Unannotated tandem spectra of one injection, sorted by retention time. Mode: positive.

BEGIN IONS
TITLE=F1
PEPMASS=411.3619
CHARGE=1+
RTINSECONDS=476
57.0706 41
69.0705 65
81.0704 83
83.0860 43
95.0859 100
97.1016 35
107.0858 48
109.1015 63
121.1013 37
133.1013 37
147.1168 43
157.1012 44
159.1168 42
175.1117 36
END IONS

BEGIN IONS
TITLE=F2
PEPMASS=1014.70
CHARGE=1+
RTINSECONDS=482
1013.7004 96
1014.7034 100
END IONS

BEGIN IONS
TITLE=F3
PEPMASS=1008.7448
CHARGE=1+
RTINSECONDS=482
71.0865 23
73.0294 3
73.0657 10
83.0864 4
85.1021 19
87.0450 19
89.0606 100
97.1020 5
117.0918 7
131.0711 2
133.0867 24
177.1130 3
END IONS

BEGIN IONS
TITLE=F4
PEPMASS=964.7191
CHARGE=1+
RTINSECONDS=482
69.0709 4
71.0865 25
73.0294 2
73.0658 10
83.0864 4
85.1021 20
87.0450 17
89.0606 100
97.1021 5
117.0918 7
133.0867 21
177.1133 3
END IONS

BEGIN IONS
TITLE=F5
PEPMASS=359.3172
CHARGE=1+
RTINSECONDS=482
55.0552 10
57.0345 7
57.0709 100
67.0552 20
69.0708 19
71.0865 85
81.0708 40
83.0865 25
85.1021 48
95.0864 56
97.1019 17
109.1020 23
111.1176 7
123.1174 12
END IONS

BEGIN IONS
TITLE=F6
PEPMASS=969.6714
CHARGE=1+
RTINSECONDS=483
969.6713 100
END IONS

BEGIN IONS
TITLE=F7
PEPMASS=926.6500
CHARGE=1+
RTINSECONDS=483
925.6442 98
926.6476 100
END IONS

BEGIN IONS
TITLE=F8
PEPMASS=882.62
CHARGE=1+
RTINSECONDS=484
64.0101 2
882.6207 100
END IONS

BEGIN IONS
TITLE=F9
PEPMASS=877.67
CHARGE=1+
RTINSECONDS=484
64.0484 4
69.0706 4
71.0863 29
73.0655 11
83.0861 5
85.1019 19
87.0447 15
89.0604 100
90.0636 5
97.1018 5
117.0915 5
133.0863 22
177.1125 3
311.2950 3
END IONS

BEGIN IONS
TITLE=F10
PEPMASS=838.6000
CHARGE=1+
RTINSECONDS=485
64.0469 2
838.5950 100
END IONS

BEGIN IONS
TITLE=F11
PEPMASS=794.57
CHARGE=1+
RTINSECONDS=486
793.5649 100
794.5679 79
END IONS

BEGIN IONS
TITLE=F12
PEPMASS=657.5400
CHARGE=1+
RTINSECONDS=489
57.0707 31
69.0706 4
71.0863 30
72.0896 2
73.0656 9
83.0863 4
85.1019 22
87.0447 6
89.0604 100
90.0637 6
97.1018 4
117.0915 3
133.0863 27
177.1129 3
END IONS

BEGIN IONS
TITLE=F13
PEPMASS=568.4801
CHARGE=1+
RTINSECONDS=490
57.0708 31
69.0707 4
71.0863 28
72.0898 3
73.0656 6
83.0862 3
85.1019 19
87.0447 4
89.0604 100
90.0638 6
97.1019 4
99.1174 2
133.0864 22
177.1129 3
END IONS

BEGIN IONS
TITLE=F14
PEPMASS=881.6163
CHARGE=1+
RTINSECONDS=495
95.0856 1
597.4309 2
881.6110 100
END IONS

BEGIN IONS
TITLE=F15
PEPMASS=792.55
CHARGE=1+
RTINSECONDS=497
64.0036 5
89.0601 1
507.2776 5
508.2829 1
792.5517 100
END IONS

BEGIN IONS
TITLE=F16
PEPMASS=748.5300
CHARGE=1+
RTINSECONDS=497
89.0601 1
463.2516 5
464.2563 1
748.5258 100
END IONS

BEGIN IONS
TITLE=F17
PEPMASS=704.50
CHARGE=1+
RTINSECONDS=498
64.0053 1
64.0091 1
89.0603 1
164.0928 1
419.2248 4
420.2290 1
704.4997 100
END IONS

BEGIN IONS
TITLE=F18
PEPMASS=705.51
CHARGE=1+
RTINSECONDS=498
164.0933 2
419.2271 1
420.2295 1
705.5074 100
END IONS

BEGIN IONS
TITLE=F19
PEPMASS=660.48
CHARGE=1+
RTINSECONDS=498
89.0603 1
375.1991 3
376.2043 1
660.4745 100
END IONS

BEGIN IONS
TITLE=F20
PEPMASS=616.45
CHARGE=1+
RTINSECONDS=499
331.1729 3
332.1767 1
616.4484 100
END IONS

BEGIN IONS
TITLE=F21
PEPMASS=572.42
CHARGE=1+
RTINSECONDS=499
63.8473 2
287.1466 3
572.4219 100
END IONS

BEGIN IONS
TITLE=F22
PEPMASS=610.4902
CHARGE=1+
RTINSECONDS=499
57.0704 3
89.0601 14
133.0858 4
311.2939 100
312.2973 36
END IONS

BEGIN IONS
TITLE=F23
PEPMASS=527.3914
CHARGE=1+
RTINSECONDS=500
243.1203 2
527.3914 100
END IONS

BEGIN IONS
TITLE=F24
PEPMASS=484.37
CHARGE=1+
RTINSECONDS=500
63.8553 3
199.0934 2
484.3690 100
END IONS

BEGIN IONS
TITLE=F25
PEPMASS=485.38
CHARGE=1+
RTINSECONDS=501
89.0601 1
485.3772 100
END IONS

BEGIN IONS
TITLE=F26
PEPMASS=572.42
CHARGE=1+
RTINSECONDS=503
89.0602 1
287.1463 3
572.4210 100
END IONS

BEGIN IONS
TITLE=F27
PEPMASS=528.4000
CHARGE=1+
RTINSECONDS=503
89.0602 2
243.1203 3
528.3953 100
END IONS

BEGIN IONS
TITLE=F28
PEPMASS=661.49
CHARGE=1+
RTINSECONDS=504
89.0603 1
109.1018 1
661.4846 100
END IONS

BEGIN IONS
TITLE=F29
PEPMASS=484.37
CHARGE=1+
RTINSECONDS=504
57.0706 1
71.0861 1
89.0602 3
199.0945 1
484.3690 100
END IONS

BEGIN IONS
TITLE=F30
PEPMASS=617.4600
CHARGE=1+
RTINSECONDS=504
89.0602 1
617.4582 100
END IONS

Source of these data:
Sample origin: Euphorbiaceae
MS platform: Q-Exactive Plus
Preparation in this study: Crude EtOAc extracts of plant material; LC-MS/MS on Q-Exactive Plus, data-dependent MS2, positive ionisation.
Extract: ethyl acetate
Setting: New Caledonia
Method: Q-Exactive Plus, ddMS2, positive mode
Material: plant crude extract
Project: New Caledonian Euphorbiaceae part2
